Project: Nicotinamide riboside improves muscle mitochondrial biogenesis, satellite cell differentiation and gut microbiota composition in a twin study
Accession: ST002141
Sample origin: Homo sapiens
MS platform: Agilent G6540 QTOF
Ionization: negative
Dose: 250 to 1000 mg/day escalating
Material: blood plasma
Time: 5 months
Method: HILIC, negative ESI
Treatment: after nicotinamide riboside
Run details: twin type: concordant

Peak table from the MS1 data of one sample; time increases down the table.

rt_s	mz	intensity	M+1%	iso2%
638	440.996	9.2e2	-	-
638	538.998	8.3e2	-	-
638	346.993	8.2e2	-	-
639	548.995	9.0e2	-	-
639	368.993	8.8e2	-	-
639	420.994	1.1e3	-	-
639	384.999	1.0e3	-	-
639	424.995	8.9e2	-	-
639	450.996	8.7e2	-	-
639	154.974	8.3e2	-	-
640	376.985	8.8e2	-	-
640	339.004	8.2e2	-	-
641	558.994	8.6e2	-	-
642	240.992	8.2e2	-	-
642	119.036	9.7e2	-	-
643	320.998	8.2e2	-	-
644	391.001	8.4e2	-	-
644	384.993	8.1e2	-	-
646	430.991	8.5e2	-	-
648	341.002	9.8e2	-	-
648	314.991	8.3e2	-	-
649	370.999	8.4e2	-	-
650	382.995	1.3e3	-	-
650	408.992	1.2e3	-	-
650	490.998	1.1e3	-	-
651	280.986	9.7e2	-	-
651	334.994	8.5e2	-	-
651	583.004	8.0e2	-	-
651	250.995	1.1e3	-	-
651	778.997	1.0e3	-	-
651	662.995	9.2e2	-	-
651	496.994	8.9e2	-	-
651	641.003	8.3e2	-	-
652	410.988	1.1e3	-	-
652	418.996	1.0e3	-	-
652	278.991	9.1e2	-	-
652	649.004	8.4e2	-	-
653	336.994	1.0e3	-	-
653	428.998	9.4e2	-	-
653	296.996	9.4e2	-	-
653	829.008	8.6e2	-	-
653	514.995	1.2e3	-	-
653	368.991	1.2e3	-	-
653	466.992	1.0e3	-	-
653	434.997	1.0e3	-	-
653	504.999	9.8e2	-	-
653	392.991	8.1e2	-	-
654	454.996	9.2e2	-	-
654	414.998	1.0e3	-	-
654	464.997	9.9e2	-	-
654	330.997	9.9e2	-	-
654	769.003	9.1e2	-	-
654	606.997	8.0e2	-	-
655	430.996	1.1e3	-	-
655	450.997	1.0e3	-	-
655	404.998	8.5e2	-	-
656	487.003	1.1e3	-	-
656	560.996	1.1e3	-	-
656	792.995	9.1e2	-	-
656	716.991	8.9e2	-	-
656	342.987	1.0e3	-	-
656	262.996	1.0e3	-	-
657	282.999	1.1e3	-	-
657	424.997	9.2e2	-	-
657	843.014	9.1e2	-	-
657	647.005	1.2e3	-	-
657	685.001	1.1e3	-	-
657	384.990	1.1e3	-	-
657	537.003	1.0e3	-	-
657	649.000	1.0e3	-	-
657	576.994	9.9e2	-	-
657	726.997	9.8e2	-	-
657	290.987	8.6e2	-	-
657	851.002	8.3e2	-	-
657	793.009	8.0e2	-	-
658	613.001	1.2e3	-	-
658	498.998	1.1e3	-	-
658	228.993	1.1e3	-	-
658	380.997	1.1e3	-	-
658	568.994	9.6e2	-	-
658	809.011	9.2e2	-	-
658	556.998	8.6e2	-	-
659	519.001	1.2e3	-	-
659	383.000	1.2e3	-	-
659	306.998	1.1e3	-	-
659	621.002	8.8e2	-	-
659	274.990	8.1e2	-	-
659	715.001	8.0e2	-	-
659	462.996	1.2e3	-	-
659	446.998	1.0e3	-	-
659	528.994	1.0e3	-	-
659	796.997	9.8e2	-	-
659	242.988	9.1e2	-	-
659	681.004	9.0e2	-	-
659	624.993	8.2e2	-	-
660	474.995	1.2e3	-	-
660	879.002	1.1e3	-	-
660	588.999	1.1e3	-	-
660	543.000	9.8e2	-	-
660	852.996	9.2e2	-	-
661	274.994	1.2e3	-	-
661	622.994	1.2e3	-	-
661	226.994	1.2e3	-	-
661	661.000	1.1e3	-	-
661	636.996	8.9e2	-	-
661	316.988	8.5e2	-	-
661	640.994	8.5e2	-	-
661	486.995	1.1e3	-	-
661	550.999	1.0e3	-	-
661	736.999	9.6e2	-	-
661	731.001	9.6e2	-	-
661	616.995	9.6e2	-	-
661	891.004	8.8e2	-	-
661	182.989	8.7e2	-	-
661	825.005	8.5e2	-	-
662	552.996	1.1e3	-	-
662	558.995	1.1e3	-	-
662	659.001	1.1e3	-	-
662	370.993	9.6e2	-	-
662	442.997	9.3e2	-	-
662	842.999	8.1e2	-	-
662	781.002	1.1e3	-	-
662	506.996	1.1e3	-	-
662	653.000	1.1e3	-	-
662	448.993	1.1e3	-	-
662	608.998	1.1e3	-	-
662	518.992	9.9e2	-	-
662	246.982	9.8e2	-	-
662	278.989	9.0e2	-	-
662	638.994	9.0e2	-	-
663	368.988	1.3e3	-	-
663	607.003	1.1e3	-	-
663	412.991	1.1e3	-	-
663	590.995	1.1e3	-	-
663	284.996	9.7e2	-	-
663	588.992	9.1e2	-	-
663	310.995	8.8e2	-	-
663	913.008	8.5e2	-	-
664	428.994	1.2e3	-	-
664	677.002	1.2e3	-	-
664	634.999	1.2e3	-	-
664	619.001	1.1e3	-	-
664	689.001	1.1e3	-	-
664	798.999	1.1e3	-	-
664	702.992	9.7e2	-	-
664	695.000	9.7e2	-	-
664	712.999	8.9e2	-	-
664	763.002	8.8e2	-	-
664	571.000	1.2e3	-	-
664	296.999	1.2e3	-	-
664	807.006	1.1e3	-	-
664	707.004	9.9e2	-	-
664	788.999	9.7e2	-	-
664	247.000	9.7e2	-	-
664	642.995	9.4e2	-	-
664	812.993	8.8e2	-	-
664	929.011	8.4e2	-	-
664	915.000	8.1e2	-	-
664	621.002	8.1e2	-	-
664	770.998	8.1e2	-	-
665	604.999	1.3e3	-	-
665	262.992	1.0e3	-	-
665	731.011	9.5e2	-	-
665	259.000	9.4e2	-	-
665	865.005	8.4e2	-	-
665	835.006	8.3e2	-	-
665	555.001	1.3e3	-	-
665	130.993	1.2e3	-	-
665	632.999	1.2e3	-	-
665	250.995	1.1e3	-	-
665	811.003	1.1e3	-	-
665	684.996	1.0e3	-	-
665	821.004	9.8e2	-	-
665	771.008	9.8e2	-	-
665	330.994	9.4e2	-	-
665	823.005	8.3e2	-	-
665	658.996	8.3e2	-	-
666	484.996	1.2e3	-	-
666	625.001	1.2e3	-	-
666	414.996	1.1e3	-	-
666	180.991	1.0e3	-	-
666	889.004	9.5e2	-	-
666	704.998	9.1e2	-	-
666	641.002	8.7e2	-	-
666	863.007	8.4e2	-	-
667	532.999	1.2e3	-	-
667	479.002	1.2e3	-	-
667	663.003	1.1e3	-	-
667	735.007	1.1e3	-	-
667	302.991	1.0e3	-	-
667	627.003	9.7e2	-	-
667	817.007	9.2e2	-	-
667	452.995	1.2e3	-	-
667	651.002	1.2e3	-	-
667	492.993	1.0e3	-	-
667	292.987	9.7e2	-	-
667	785.005	9.6e2	-	-
667	853.009	9.4e2	-	-
667	745.004	9.2e2	-	-
667	899.010	8.2e2	-	-
